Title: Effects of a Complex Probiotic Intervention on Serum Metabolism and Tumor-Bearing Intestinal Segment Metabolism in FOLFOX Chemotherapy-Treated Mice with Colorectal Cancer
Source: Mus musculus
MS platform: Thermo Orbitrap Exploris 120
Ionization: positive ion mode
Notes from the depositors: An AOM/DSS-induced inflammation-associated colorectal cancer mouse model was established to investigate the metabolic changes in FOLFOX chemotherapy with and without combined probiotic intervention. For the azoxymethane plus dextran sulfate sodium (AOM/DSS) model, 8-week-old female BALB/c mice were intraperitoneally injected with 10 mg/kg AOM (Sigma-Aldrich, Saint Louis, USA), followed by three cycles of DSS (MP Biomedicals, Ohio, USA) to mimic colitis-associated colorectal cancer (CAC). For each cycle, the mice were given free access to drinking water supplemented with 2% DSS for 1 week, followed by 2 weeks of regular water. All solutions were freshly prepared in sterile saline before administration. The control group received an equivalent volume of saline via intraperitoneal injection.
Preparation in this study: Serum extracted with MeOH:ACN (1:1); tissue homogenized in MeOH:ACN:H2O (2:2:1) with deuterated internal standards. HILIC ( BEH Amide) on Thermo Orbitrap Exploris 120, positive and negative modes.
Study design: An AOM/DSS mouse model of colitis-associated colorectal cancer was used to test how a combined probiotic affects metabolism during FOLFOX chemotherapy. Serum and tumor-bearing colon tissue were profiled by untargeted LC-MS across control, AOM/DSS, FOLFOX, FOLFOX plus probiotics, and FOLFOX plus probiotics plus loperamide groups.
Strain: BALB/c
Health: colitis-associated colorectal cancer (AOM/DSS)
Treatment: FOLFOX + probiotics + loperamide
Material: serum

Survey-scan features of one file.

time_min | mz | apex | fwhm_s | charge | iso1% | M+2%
3.39 | 627.892 | 2.7e6 | 3 | - | - | -
3.39 | 545.889 | 1.9e6 | 3 | - | - | -
3.39 | 210.956 | 1.7e6 | 7 | - | - | -
3.39 | 462.031 | 1.7e6 | 2 | - | - | -
3.39 | 692.855 | 1.6e6 | 3 | - | - | -
3.39 | 680.874 | 1.6e6 | 3 | - | - | -
3.39 | 598.871 | 1.5e6 | 3 | - | - | -
3.39 | 639.874 | 1.5e6 | 3 | - | - | -
3.39 | 774.858 | 1.4e6 | 3 | - | - | -
3.39 | 651.853 | 1.3e6 | 2 | - | - | -
3.39 | 803.880 | 1.3e6 | 3 | - | - | -
3.39 | 730.893 | 1.3e6 | 3 | - | - | -
3.39 | 762.877 | 1.3e6 | 3 | - | - | -
3.39 | 451.906 | 1.3e6 | 3 | - | - | -
3.39 | 812.896 | 1.2e6 | 3 | - | - | -
3.39 | 463.886 | 1.1e6 | 3 | - | - | -
3.39 | 557.870 | 1.1e6 | 3 | - | - | -
3.39 | 564.909 | 1.1e6 | 5 | - | - | -
3.39 | 706.931 | 1.1e6 | 4 | - | - | -
3.39 | 626.883 | 1.0e6 | 4 | - | - | -
3.39 | 376.942 | 1.0e6 | 5 | - | - | -
3.39 | 380.027 | 1.0e6 | 3 | - | - | -
3.39 | 624.929 | 9.8e5 | 4 | - | - | -
3.39 | 663.834 | 8.9e5 | 3 | - | - | -
3.39 | 648.891 | 8.5e5 | 4 | - | - | -
3.39 | 894.901 | 8.5e5 | 3 | - | - | -
3.39 | 459.921 | 7.7e5 | 3 | - | - | -
3.39 | 792.892 | 7.6e5 | 3 | - | - | -
3.39 | 569.850 | 7.2e5 | 3 | - | - | -
3.39 | 542.927 | 6.7e5 | 3 | - | - | -
3.39 | 734.849 | 6.4e5 | 3 | - | - | -
3.39 | 628.887 | 5.5e5 | 3 | - | - | -
3.39 | 745.837 | 5.3e5 | 3 | - | - | -
3.39 | 708.882 | 5.1e5 | 4 | - | - | -
3.39 | 872.922 | 5.1e5 | 3 | - | - | -
3.39 | 898.857 | 4.2e5 | 3 | - | - | -
3.39 | 896.881 | 4.1e5 | 3 | - | - | -
3.40 | 321.986 | 2.1e6 | 3 | - | - | -
3.40 | 610.852 | 1.6e6 | 5 | - | - | -
3.40 | 504.053 | 1.4e6 | 2 | - | - | -
3.40 | 403.988 | 1.1e6 | 3 | - | - | -
3.40 | 516.868 | 9.7e5 | 3 | - | - | -
3.40 | 652.845 | 8.2e5 | 3 | - | - | -
3.40 | 361.979 | 8.1e5 | 3 | - | - | -
3.40 | 670.873 | 7.2e5 | 3 | - | - | -
3.40 | 475.867 | 7.0e5 | 3 | - | - | -
3.40 | 443.981 | 6.7e5 | 2 | - | - | -
3.40 | 487.847 | 6.2e5 | 3 | - | - | -
3.40 | 345.947 | 5.7e5 | 4 | - | - | -
3.40 | 482.906 | 5.3e5 | 3 | - | - | -
3.40 | 279.975 | 5.1e5 | 3 | - | - | -
3.40 | 427.948 | 4.8e5 | 2 | - | - | -
3.40 | 732.878 | 4.0e5 | 3 | - | - | -
3.41 | 216.033 | 2.8e6 | 3 | - | - | -
3.41 | 321.997 | 2.8e6 | 3 | - | - | -
3.41 | 422.050 | 2.4e6 | 3 | - | - | -
3.41 | 282.005 | 2.2e6 | 2 | - | - | -
3.41 | 446.011 | 2.2e6 | 3 | - | - | -
3.41 | 387.969 | 1.9e6 | 3 | - | - | -
3.41 | 298.036 | 1.8e6 | 2 | - | - | -
3.41 | 528.014 | 1.7e6 | 3 | - | - | -
3.41 | 551.975 | 1.7e6 | 2 | - | - | -
3.41 | 404.001 | 1.6e6 | 2 | - | - | -
3.41 | 469.972 | 1.4e6 | 2 | - | - | -
3.41 | 544.881 | 1.1e6 | 5 | - | - | -
3.41 | 493.933 | 8.1e5 | 3 | - | - | -
3.41 | 575.936 | 6.3e5 | 2 | - | - | -
3.41 | 588.870 | 5.3e5 | 4 | - | - | -
3.41 | 605.792 | 3.8e5 | 3 | - | - | -
3.41 | 754.854 | 3.5e5 | 3 | - | - | -
3.41 | 908.742 | 3.2e5 | 4 | - | - | -
3.41 | 930.724 | 2.9e5 | 3 | - | - | -
3.42 | 90.055 | 2.6e6 | 3 | - | - | -
3.42 | 133.074 | 1.5e6 | 3 | - | - | -
3.42 | 175.119 | 1.5e6 | 3 | - | - | -
3.42 | 528.849 | 1.4e6 | 6 | - | - | -
3.42 | 541.819 | 7.6e5 | 3 | - | - | -
3.42 | 954.686 | 5.8e5 | 4 | - | - | -
3.42 | 932.703 | 5.4e5 | 3 | - | - | -
3.42 | 623.824 | 4.2e5 | 3 | - | - | -
3.42 | 687.800 | 3.6e5 | 3 | - | - | -
3.42 | 484.885 | 3.6e5 | 5 | - | - | -
3.42 | 583.810 | 3.2e5 | 3 | - | - | -
3.42 | 499.828 | 3.0e5 | 2 | - | - | -
3.42 | 650.874 | 3.0e5 | 3 | - | - | -
3.42 | 650.841 | 2.9e5 | 4 | - | - | -
3.42 | 824.761 | 2.8e5 | 3 | - | - | -
3.42 | 329.007 | 2.2e5 | 4 | - | - | -
3.42 | 594.802 | 2.1e5 | 2 | - | - | -
3.43 | 446.846 | 3.3e6 | 6 | 1 | 5 | -
3.43 | 462.878 | 1.4e6 | 6 | - | - | -
3.43 | 265.111 | 1.0e6 | 7 | - | - | -
3.43 | 400.903 | 9.6e5 | 5 | - | - | -
3.43 | 318.900 | 9.2e5 | 5 | - | - | -
3.43 | 568.842 | 6.4e5 | 5 | - | - | -
3.43 | 634.815 | 5.5e5 | 5 | - | - | -
3.43 | 120.102 | 4.8e5 | 16 | - | - | -
3.43 | 506.867 | 4.4e5 | 5 | - | - | -
3.43 | 144.927 | 3.7e5 | 13 | - | - | -
3.43 | 718.798 | 3.5e5 | 4 | - | - | -
3.43 | 740.780 | 3.2e5 | 3 | - | - | -
3.43 | 696.816 | 2.9e5 | 3 | - | - | -
3.43 | 208.938 | 2.7e5 | 4 | - | - | -
3.43 | 464.882 | 2.7e5 | 5 | - | - | -
3.43 | 462.903 | 2.5e5 | 4 | - | - | -
3.43 | 561.828 | 2.0e5 | 3 | - | - | -
3.43 | 603.820 | 1.8e5 | 3 | - | - | -
3.43 | 813.775 | 1.7e5 | 4 | - | - | -
3.43 | 491.905 | 1.4e5 | 4 | - | - | -
3.44 | 424.864 | 1.4e6 | 5 | - | - | -
3.44 | 486.839 | 1.2e6 | 5 | - | - | -
3.44 | 552.810 | 1.1e6 | 5 | - | - | -
3.44 | 402.882 | 9.6e5 | 5 | - | - | -
3.44 | 570.846 | 9.5e5 | 5 | - | - | -
3.44 | 592.829 | 9.0e5 | 5 | 1 | 12 | -
3.44 | 530.828 | 9.0e5 | 5 | - | - | -
3.44 | 508.847 | 8.6e5 | 5 | - | - | -
3.44 | 676.811 | 8.5e5 | 5 | - | - | -
3.44 | 614.811 | 8.4e5 | 5 | - | - | -
3.44 | 782.775 | 6.9e5 | 5 | 1 | 14 | -
3.44 | 486.865 | 6.8e5 | 5 | - | - | -
3.44 | 636.793 | 5.4e5 | 5 | - | - | -
3.44 | 262.981 | 5.1e5 | 9 | - | - | -
3.44 | 658.775 | 4.4e5 | 5 | - | - | -
3.44 | 590.850 | 4.2e5 | 5 | - | - | -
3.44 | 720.775 | 4.1e5 | 4 | - | - | -
3.44 | 716.825 | 4.0e5 | 5 | 1 | 22 | -
3.44 | 592.803 | 3.6e5 | 4 | - | - | -
3.44 | 804.758 | 3.5e5 | 5 | - | - | -
3.44 | 780.802 | 3.4e5 | 4 | - | - | -
3.44 | 844.776 | 3.0e5 | 3 | - | - | -
3.44 | 548.865 | 3.0e5 | 4 | - | - | -
3.44 | 802.780 | 2.6e5 | 4 | - | - | -
3.44 | 674.835 | 2.5e5 | 4 | - | - | -
3.44 | 950.739 | 2.3e5 | 3 | - | - | -
3.44 | 568.868 | 2.2e5 | 4 | - | - | -
3.44 | 180.978 | 2.0e5 | 12 | - | - | -
3.44 | 886.764 | 2.0e5 | 4 | - | - | -
3.44 | 1034.721 | 2.0e5 | 4 | - | - | -
3.44 | 526.883 | 1.9e5 | 3 | - | - | -
3.44 | 855.766 | 1.9e5 | 3 | - | - | -
3.44 | 630.868 | 1.8e5 | 4 | - | - | -
3.44 | 296.918 | 1.7e5 | 4 | - | - | -
3.44 | 247.004 | 1.6e5 | 6 | - | - | -
3.44 | 897.757 | 1.4e5 | 3 | - | - | -
3.44 | 866.758 | 1.3e5 | 3 | - | - | -
3.44 | 1050.779 | 1.0e5 | 3 | - | - | -
3.45 | 176.128 | 1.5e6 | 4 | 1 | 8 | -
3.45 | 654.829 | 7.5e5 | 5 | 1 | 15 | -
3.45 | 698.795 | 7.1e5 | 5 | - | - | -
3.45 | 163.110 | 6.9e5 | 3 | - | - | -
3.45 | 822.793 | 6.7e5 | 4 | 1 | 22 | -
3.45 | 906.776 | 5.7e5 | 3 | - | - | -
3.45 | 738.812 | 5.7e5 | 4 | 1 | 13 | -
3.45 | 102.091 | 5.4e5 | 5 | - | - | -
3.45 | 632.847 | 4.9e5 | 5 | - | - | -
3.45 | 990.759 | 4.6e5 | 4 | 1 | 25 | -
3.45 | 760.793 | 4.2e5 | 4 | 1 | 19 | -
3.45 | 928.755 | 3.8e5 | 5 | - | - | -
3.45 | 266.097 | 3.7e5 | 3 | - | - | -
3.45 | 125.021 | 3.5e5 | 3 | - | - | -
3.45 | 884.789 | 3.4e5 | 6 | 1 | 38 | -
3.45 | 968.777 | 3.3e5 | 4 | 1 | 27 | -
3.45 | 1052.760 | 3.1e5 | 3 | - | - | -
3.45 | 358.893 | 3.1e5 | 5 | - | - | -
3.45 | 1074.741 | 2.9e5 | 3 | - | - | -
3.45 | 425.859 | 2.7e5 | 7 | - | - | -
3.45 | 800.809 | 2.6e5 | 5 | - | - | -
3.45 | 1136.743 | 2.6e5 | 3 | - | - | -
3.45 | 1012.741 | 2.6e5 | 3 | - | - | -
3.45 | 791.793 | 2.5e5 | 3 | - | - | -
3.45 | 1158.724 | 2.3e5 | 3 | - | - | -
3.45 | 252.928 | 2.2e5 | 5 | - | - | -
3.45 | 959.758 | 2.2e5 | 3 | - | - | -
3.45 | 864.786 | 2.1e5 | 3 | - | - | -
3.45 | 875.775 | 2.0e5 | 4 | 2 | 58 | -
3.45 | 948.768 | 2.0e5 | 3 | - | - | -
3.45 | 1096.721 | 2.0e5 | 4 | - | - | -
3.45 | 1043.740 | 1.9e5 | 3 | - | - | -
3.45 | 853.793 | 1.9e5 | 4 | - | - | -
3.45 | 1134.762 | 1.9e5 | 2 | - | - | -
3.45 | 764.739 | 1.8e5 | 4 | - | - | -
3.45 | 833.784 | 1.8e5 | 3 | - | - | -
3.45 | 707.812 | 1.8e5 | 3 | - | - | -
3.45 | 302.974 | 1.7e5 | 5 | - | - | -
3.45 | 1001.750 | 1.7e5 | 3 | - | - | -
3.45 | 811.803 | 1.7e5 | 3 | - | - | -
3.45 | 742.757 | 1.6e5 | 3 | - | - | -
3.45 | 917.767 | 1.6e5 | 4 | - | - | -
3.45 | 1021.759 | 1.6e5 | 2 | - | - | -
3.45 | 441.891 | 1.6e5 | 6 | - | - | -
3.45 | 85.028 | 1.5e5 | 3 | - | - | -
3.45 | 531.824 | 1.4e5 | 5 | - | - | -
3.45 | 970.747 | 1.3e5 | 2 | - | - | -
3.45 | 250.892 | 1.2e5 | 13 | - | - | -
3.45 | 247.140 | 1.2e5 | 4 | - | - | -
3.45 | 305.157 | 1.1e5 | 5 | - | - | -
3.45 | 937.777 | 1.1e5 | 3 | - | - | -
3.45 | 966.798 | 1.1e5 | 3 | - | - | -
3.45 | 820.815 | 9.9e4 | 3 | - | - | -
3.45 | 991.259 | 9.5e4 | 3 | 2 | 119 | -
3.45 | 398.886 | 9.2e4 | 3 | - | - | -
3.45 | 411.010 | 8.5e4 | 3 | - | - | -
3.45 | 507.863 | 8.4e4 | 6 | - | - | -
3.45 | 349.183 | 8.3e4 | 3 | - | - | -
3.45 | 314.903 | 6.9e4 | 3 | - | - | -
3.46 | 103.039 | 7.1e5 | 3 | - | - | -
3.46 | 319.895 | 4.3e5 | 9 | - | - | -
3.46 | 118.061 | 3.7e5 | 6 | - | - | -
3.46 | 359.888 | 2.9e5 | 8 | - | - | -
3.46 | 1032.749 | 1.7e5 | 3 | 2 | 66 | -
3.46 | 465.852 | 1.7e5 | 6 | - | - | -
3.46 | 290.884 | 1.5e5 | 11 | - | - | -
3.46 | 356.856 | 1.5e5 | 6 | - | - | -
3.46 | 160.133 | 1.3e5 | 6 | - | - | -
3.46 | 261.131 | 9.9e4 | 6 | - | - | -
3.46 | 462.821 | 7.5e4 | 6 | - | - | -
3.48 | 203.139 | 5.8e5 | 3 | - | - | -
3.48 | 686.202 | 8.8e4 | 5 | - | - | -
3.48 | 637.790 | 7.3e4 | 4 | - | - | -
3.48 | 352.968 | 5.3e4 | 3 | - | - | -
3.49 | 342.191 | 2.3e5 | 6 | - | - | -
3.49 | 198.124 | 1.4e5 | 16 | - | - | -
3.49 | 526.431 | 8.0e4 | 16 | - | - | -
3.49 | 396.849 | 7.7e4 | 10 | - | - | -
3.49 | 658.510 | 5.9e4 | 4 | - | - | -
3.49 | 180.102 | 5.5e4 | 14 | - | - | -
3.50 | 126.103 | 2.0e5 | 11 | - | - | -
3.50 | 158.165 | 6.6e4 | 15 | - | - | -
3.51 | 146.092 | 1.9e6 | 4 | 1 | 5 | 2
3.51 | 330.191 | 1.7e6 | 3 | 1 | 16 | -
3.51 | 99.055 | 1.6e6 | 7 | - | - | -
3.51 | 288.075 | 7.9e5 | 3 | - | - | -
3.51 | 310.057 | 5.1e5 | 3 | - | - | -
3.51 | 204.123 | 3.9e5 | 16 | 1 | 11 | -
3.51 | 332.039 | 3.3e5 | 3 | - | - | -
3.51 | 344.207 | 2.9e5 | 4 | - | - | -
3.51 | 85.132 | 2.6e5 | 14 | - | - | -
3.51 | 125.082 | 1.8e5 | 16 | - | - | -
3.51 | 76.076 | 1.1e5 | 18 | - | - | -
3.51 | 153.063 | 9.0e4 | 9 | - | - | -
3.51 | 132.083 | 8.8e4 | 6 | - | - | -
3.51 | 170.033 | 8.7e4 | 5 | - | - | -
3.51 | 126.022 | 7.3e4 | 5 | - | - | -
3.51 | 204.134 | 6.1e4 | 15 | - | - | -
3.51 | 173.078 | 5.0e4 | 6 | - | - | -
3.52 | 255.098 | 2.5e5 | 11 | - | - | -
3.52 | 123.055 | 1.8e5 | 10 | - | - | -
3.52 | 75.055 | 1.1e5 | 10 | - | - | -
3.52 | 132.070 | 1.0e5 | 5 | - | - | -
3.52 | 188.128 | 9.7e4 | 15 | - | - | -
3.52 | 132.082 | 9.1e4 | 6 | - | - | -
3.52 | 153.088 | 6.1e4 | 13 | - | - | -
3.54 | 129.066 | 2.4e6 | 4 | 1 | 5 | -
3.54 | 130.097 | 6.6e5 | 15 | 1 | 5 | -
3.54 | 175.108 | 4.5e5 | 8 | 1 | 8 | -
3.54 | 365.105 | 3.9e5 | 3 | - | - | -
3.54 | 111.055 | 3.5e5 | 15 | - | - | -
3.54 | 197.090 | 1.7e5 | 6 | - | - | -
3.54 | 85.076 | 1.7e5 | 16 | - | - | -
3.54 | 160.097 | 1.6e5 | 18 | - | - | -
3.54 | 261.144 | 1.5e5 | 7 | - | - | -
3.54 | 127.098 | 1.3e5 | 14 | - | - | -
3.54 | 143.082 | 1.3e5 | 13 | - | - | -
3.54 | 71.060 | 9.8e4 | 8 | - | - | -
3.54 | 199.119 | 9.7e4 | 5 | - | - | -
3.54 | 134.081 | 6.7e4 | 9 | - | - | -
3.54 | 199.001 | 6.0e4 | 15 | - | - | -
3.54 | 109.076 | 5.7e4 | 15 | - | - | -
3.55 | 83.060 | 9.4e5 | 17 | - | - | -
3.55 | 332.207 | 4.4e5 | 3 | - | - | -
3.55 | 70.065 | 2.5e5 | 8 | - | - | -
3.55 | 340.176 | 1.7e5 | 3 | - | - | -
3.55 | 188.082 | 1.1e5 | 14 | - | - | -
3.55 | 173.071 | 7.7e4 | 54 | - | - | -
3.55 | 108.056 | 7.7e4 | 15 | - | - | -
3.55 | 165.066 | 6.2e4 | 13 | - | - | -
3.55 | 142.086 | 5.4e4 | 13 | - | - | -
3.55 | 253.082 | 5.3e4 | 3 | - | - | -
3.56 | 367.143 | 9.9e5 | 3 | 1 | 20 | -
3.56 | 143.118 | 4.1e5 | 6 | - | - | -
3.56 | 362.217 | 2.5e5 | 3 | - | - | -
3.56 | 278.076 | 2.1e5 | 11 | - | - | -
3.56 | 246.080 | 1.8e5 | 3 | - | - | -
3.56 | 156.102 | 1.8e5 | 3 | - | - | -
3.56 | 143.093 | 1.7e5 | 13 | - | - | -
3.56 | 173.103 | 1.1e5 | 14 | - | - | -
3.56 | 84.081 | 9.9e4 | 15 | - | - | -
3.56 | 155.045 | 8.4e4 | 14 | - | - | -
3.56 | 275.277 | 7.2e4 | 15 | - | - | -
3.56 | 316.188 | 6.5e4 | 9 | - | - | -
3.56 | 124.087 | 6.5e4 | 13 | - | - | -
3.58 | 256.094 | 7.3e5 | 8 | 1 | 10 | -
3.58 | 190.144 | 4.6e5 | 5 | 1 | 8 | -
3.58 | 281.150 | 2.5e5 | 3 | - | - | -
3.58 | 181.028 | 2.1e5 | 84 | - | - | -
3.58 | 132.066 | 1.9e5 | 13 | - | - | -
3.58 | 139.062 | 1.1e5 | 53 | - | - | -
3.58 | 429.210 | 1.1e5 | 13 | - | - | -
3.58 | 252.157 | 5.3e4 | 13 | - | - | -
3.59 | 250.178 | 1.7e5 | 15 | - | - | -
3.59 | 102.066 | 1.3e5 | 12 | - | - | -
3.59 | 197.140 | 1.1e5 | 15 | - | - | -
3.59 | 266.173 | 9.7e4 | 14 | - | - | -
3.59 | 351.182 | 5.6e4 | 13 | - | - | -
3.59 | 235.913 | 5.2e4 | 15 | - | - | -
3.60 | 263.077 | 2.7e6 | 3 | - | - | -
3.60 | 219.134 | 1.4e6 | 3 | - | - | -
3.60 | 117.066 | 1.2e6 | 6 | 1 | 6 | -
3.60 | 122.076 | 5.6e5 | 6 | - | - | -
3.60 | 279.051 | 4.9e5 | 3 | - | - | -
3.60 | 160.108 | 4.7e5 | 3 | - | - | -
3.60 | 204.003 | 2.4e5 | 2 | - | - | -
3.60 | 88.022 | 2.1e5 | 5 | - | - | -
3.60 | 121.079 | 2.0e5 | 6 | - | - | -
3.60 | 158.013 | 1.6e5 | 95 | - | - | -
3.60 | 170.025 | 1.5e5 | 4 | - | - | -
3.60 | 120.011 | 1.4e5 | 4 | - | - | -
3.60 | 98.071 | 1.3e5 | 64 | - | - | -
3.60 | 81.045 | 1.0e5 | 14 | - | - | -
3.60 | 194.102 | 9.5e4 | 3 | - | - | -
3.60 | 74.006 | 8.5e4 | 3 | - | - | -
3.60 | 215.139 | 8.2e4 | 6 | - | - | -
3.60 | 114.077 | 8.1e4 | 14 | - | - | -
3.60 | 190.097 | 7.0e4 | 15 | - | - | -
3.60 | 192.102 | 6.9e4 | 3 | - | - | -
3.60 | 202.180 | 6.6e4 | 15 | - | - | -
3.60 | 158.118 | 6.5e4 | 5 | - | - | -
3.60 | 190.082 | 5.9e4 | 13 | - | - | -
3.60 | 139.123 | 5.6e4 | 14 | - | - | -
3.62 | 330.191 | 3.2e6 | 2 | 1 | 17 | -
3.62 | 112.087 | 2.8e6 | 8 | 1 | 5 | -
3.62 | 95.060 | 3.3e5 | 9 | - | - | -
3.62 | 276.126 | 1.8e5 | 3 | - | - | -
3.62 | 358.186 | 1.5e5 | 2 | - | - | -
3.62 | 214.112 | 1.1e5 | 10 | - | - | -
3.62 | 246.134 | 9.8e4 | 82 | - | - | -
3.62 | 202.071 | 8.1e4 | 7 | - | - | -
3.62 | 164.029 | 8.0e4 | 13 | - | - | -
3.62 | 233.915 | 5.8e4 | 14 | - | - | -
3.62 | 202.119 | 5.3e4 | 13 | - | - | -
3.63 | 93.082 | 3.0e6 | 3 | - | - | -
3.63 | 92.098 | 2.4e6 | 3 | - | - | -
3.63 | 104.071 | 9.7e5 | 5 | - | - | -
3.63 | 87.044 | 2.6e5 | 3 | - | - | -
3.63 | 86.060 | 2.4e5 | 5 | - | - | -
3.63 | 109.102 | 1.6e5 | 2 | - | - | -
3.63 | 128.082 | 1.3e5 | 14 | - | - | -
3.63 | 76.039 | 8.0e4 | 14 | - | - | -
3.64 | 84.044 | 1.3e6 | 2 | - | - | -
3.64 | 276.155 | 9.8e5 | 3 | - | - | -
3.64 | 659.336 | 7.7e5 | 3 | - | - | -
3.64 | 203.114 | 2.0e5 | 4 | - | - | -
3.64 | 145.109 | 2.0e5 | 13 | - | - | -
3.64 | 216.134 | 1.5e5 | 5 | - | - | -
3.64 | 209.128 | 1.1e5 | 3 | - | - | -
3.64 | 145.097 | 7.4e4 | 8 | - | - | -
3.64 | 96.044 | 5.0e4 | 13 | - | - | -
3.66 | 241.155 | 2.9e6 | 4 | 1 | 13 | -
3.66 | 283.083 | 2.1e6 | 3 | - | - | -
3.66 | 120.066 | 1.5e6 | 12 | - | - | -
3.66 | 244.075 | 1.2e6 | 3 | - | - | -
3.66 | 220.106 | 6.7e5 | 3 | - | - | -
3.66 | 261.101 | 6.0e5 | 3 | - | - | -
3.66 | 114.066 | 5.8e5 | 17 | - | - | -
3.66 | 174.087 | 5.6e5 | 8 | 1 | 10 | -
3.66 | 231.170 | 4.6e5 | 3 | - | - | -
3.66 | 299.057 | 4.3e5 | 3 | - | - | -
3.66 | 166.053 | 3.9e5 | 8 | - | - | -
3.66 | 314.160 | 2.3e5 | 5 | - | - | -
3.66 | 281.150 | 1.4e5 | 3 | - | - | -
3.66 | 174.112 | 1.4e5 | 2 | - | - | -
3.66 | 132.113 | 1.3e5 | 4 | - | - | -
3.66 | 157.061 | 9.1e4 | 11 | - | - | -
3.66 | 217.154 | 8.7e4 | 3 | - | - | -
3.66 | 289.126 | 7.0e4 | 13 | - | - | -
3.66 | 131.081 | 6.7e4 | 13 | - | - | -
3.66 | 294.050 | 5.9e4 | 5 | - | - | -
3.66 | 110.060 | 5.8e4 | 14 | - | - | -
3.66 | 403.964 | 5.7e4 | 5 | - | - | -
3.67 | 406.132 | 3.8e5 | 4 | 1 | 17 | -
3.67 | 379.008 | 1.2e5 | 5 | - | - | -
3.67 | 115.087 | 1.1e5 | 6 | - | - | -
3.67 | 288.087 | 1.1e5 | 8 | - | - | -
3.67 | 197.101 | 6.8e4 | 11 | - | - | -
3.67 | 381.982 | 6.4e4 | 5 | - | - | -
3.67 | 400.990 | 6.2e4 | 5 | - | - | -
3.67 | 280.162 | 6.0e4 | 15 | - | - | -
3.67 | 358.979 | 5.9e4 | 5 | - | - | -
3.67 | 168.077 | 5.8e4 | 13 | - | - | -
3.67 | 257.161 | 5.4e4 | 12 | - | - | -
3.67 | 224.128 | 5.3e4 | 15 | - | - | -
3.67 | 98.060 | 5.0e4 | 13 | - | - | -
3.68 | 122.081 | 1.8e5 | 12 | - | - | -
3.68 | 318.986 | 1.4e5 | 6 | - | - | -
3.68 | 417.161 | 1.3e5 | 3 | - | - | -
3.68 | 422.106 | 1.0e5 | 5 | - | - | -
3.68 | 171.113 | 9.5e4 | 3 | - | - | -
3.68 | 298.000 | 8.9e4 | 5 | - | - | -
3.68 | 189.135 | 8.7e4 | 6 | - | - | -
